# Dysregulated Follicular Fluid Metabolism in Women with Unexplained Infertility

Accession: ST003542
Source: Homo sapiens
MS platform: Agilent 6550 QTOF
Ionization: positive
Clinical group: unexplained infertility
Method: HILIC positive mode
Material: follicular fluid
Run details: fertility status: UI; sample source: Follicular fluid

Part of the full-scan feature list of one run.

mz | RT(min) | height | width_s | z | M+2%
265.001 | 3.98 | 2.0e3 | 45 | - | -
288.250 | 3.98 | 2.0e3 | 35 | - | -
242.127 | 4.04 | 5.8e3 | 113 | - | -
268.174 | 4.04 | 4.9e3 | 128 | - | -
300.211 | 4.04 | 3.5e3 | 22 | - | -
494.262 | 4.04 | 3.4e3 | 109 | - | -
242.195 | 4.04 | 2.5e3 | 91 | - | -
564.350 | 4.04 | 2.2e3 | 61 | - | -
486.289 | 4.04 | 2.1e3 | 63 | - | -
419.228 | 4.04 | 1.9e3 | 29 | - | -
225.169 | 4.04 | 1.8e3 | 91 | - | -
762.644 | 4.09 | 6.1e3 | 37 | - | -
803.599 | 4.09 | 2.9e3 | 16 | - | -
318.297 | 4.09 | 2.6e3 | 119 | - | -
369.216 | 4.09 | 2.3e3 | 119 | - | -
296.205 | 4.09 | 2.2e3 | 101 | - | -
360.156 | 4.09 | 2.2e3 | 62 | - | -
312.212 | 4.14 | 2.9e3 | 18 | - | -
395.232 | 4.14 | 2.2e3 | 86 | - | -
777.573 | 4.14 | 2.1e3 | 12 | - | -
439.218 | 4.14 | 2.1e3 | 82 | - | -
821.642 | 4.20 | 7.2e3 | 22 | 1 | -
841.706 | 4.20 | 5.6e3 | 24 | 1 | -
831.627 | 4.20 | 5.1e3 | 25 | - | -
678.553 | 4.20 | 3.8e3 | 27 | - | -
893.617 | 4.20 | 3.2e3 | 22 | - | -
981.718 | 4.20 | 3.0e3 | 28 | - | -
979.705 | 4.20 | 2.5e3 | 15 | - | -
895.617 | 4.25 | 3.0e3 | 30 | - | -
839.630 | 4.29 | 5.5e3 | 27 | 1 | -
310.198 | 4.29 | 4.1e3 | 34 | - | -
743.595 | 4.29 | 3.8e3 | 15 | - | -
346.221 | 4.29 | 1.8e3 | 14 | - | -
776.554 | 4.35 | 7.0e3 | 17 | - | -
774.536 | 4.35 | 5.5e3 | 14 | - | -
286.199 | 4.35 | 5.2e3 | 27 | - | -
715.569 | 4.35 | 4.7e3 | 21 | - | -
798.590 | 4.35 | 2.4e3 | 17 | - | -
699.535 | 4.35 | 2.3e3 | 11 | - | -
685.558 | 4.39 | 7.1e3 | 18 | 1 | -
